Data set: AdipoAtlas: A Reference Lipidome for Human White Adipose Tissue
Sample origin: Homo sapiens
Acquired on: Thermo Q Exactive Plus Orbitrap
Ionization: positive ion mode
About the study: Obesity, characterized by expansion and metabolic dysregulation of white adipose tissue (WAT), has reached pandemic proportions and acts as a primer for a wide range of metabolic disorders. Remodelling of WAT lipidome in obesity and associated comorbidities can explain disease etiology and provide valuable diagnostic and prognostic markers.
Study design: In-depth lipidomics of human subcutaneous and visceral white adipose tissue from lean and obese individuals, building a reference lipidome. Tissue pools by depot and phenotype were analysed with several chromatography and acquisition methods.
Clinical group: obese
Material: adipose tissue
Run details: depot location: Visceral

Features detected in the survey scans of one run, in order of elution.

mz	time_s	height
157.975	743	1.9e6
152.118	743	1.7e6
194.140	743	1.6e6
155.129	743	1.5e6
180.124	743	1.5e6
191.129	743	1.2e6
219.135	743	1.1e6
183.124	743	1.1e6
169.145	743	8.8e5
155.093	743	8.4e5
220.156	743	7.7e5
199.999	743	7.4e5
250.051	743	7.1e5
222.135	743	6.9e5
159.970	743	6.8e5
158.013	743	6.7e5
193.145	743	5.7e5
203.129	743	5.3e5
175.985	743	5.1e5
166.134	743	5.0e5
175.098	743	3.4e6
268.998	744	7.3e5
186.995	744	7.2e5
160.074	745	1.3e6
162.090	745	7.3e5
170.027	745	6.4e5
157.076	745	5.2e5
223.064	745	1.2e6
214.095	745	8.9e5
199.001	747	2.8e6
200.997	747	1.1e6
167.093	747	2.4e6
197.001	747	8.4e5
155.974	747	8.2e5
193.145	749	6.9e5
184.108	749	6.4e5
167.129	749	2.7e6
200.997	749	1.9e6
179.129	749	1.7e6
206.140	749	1.6e6
157.975	749	1.5e6
194.140	749	1.5e6
155.129	749	1.2e6
218.140	749	9.2e5
181.145	749	7.9e5
199.999	749	7.7e5
220.156	749	6.8e5
208.156	749	6.5e5
159.970	749	5.9e5
222.135	749	5.2e5
154.134	749	5.1e5
166.134	749	4.6e5
160.074	751	1.3e6
178.109	752	3.3e6
217.120	752	2.1e6
157.975	752	1.9e6
181.029	752	1.7e6
180.124	752	1.5e6
231.135	752	1.5e6
233.151	752	1.1e6
199.999	752	1.0e6
183.124	752	8.2e5
245.151	752	7.0e5
186.995	752	6.9e5
205.120	752	6.6e5
165.051	752	6.1e5
159.970	752	6.0e5
221.151	752	5.7e5
258.146	752	5.5e5
272.162	752	5.2e5
202.975	752	5.1e5
158.013	752	4.9e5
193.128	752	4.7e5
260.162	752	4.5e5
214.084	752	9.3e5
169.977	755	1.5e6
214.084	758	9.0e5
202.109	758	3.3e6
200.093	758	2.0e6
214.108	758	9.7e5
162.090	758	8.8e5
152.082	759	2.8e6
160.074	759	1.4e6
159.067	759	1.3e6
204.088	759	8.1e5
200.997	760	2.5e6
157.975	760	2.3e6
181.029	760	1.5e6
199.999	760	8.6e5
159.970	760	8.1e5
167.093	760	3.0e6
167.129	760	2.7e6
217.120	760	2.3e6
179.129	760	1.9e6
206.140	760	1.7e6
194.140	760	1.3e6
155.129	760	1.1e6
219.135	760	1.0e6
218.140	760	9.8e5
233.151	760	8.8e5
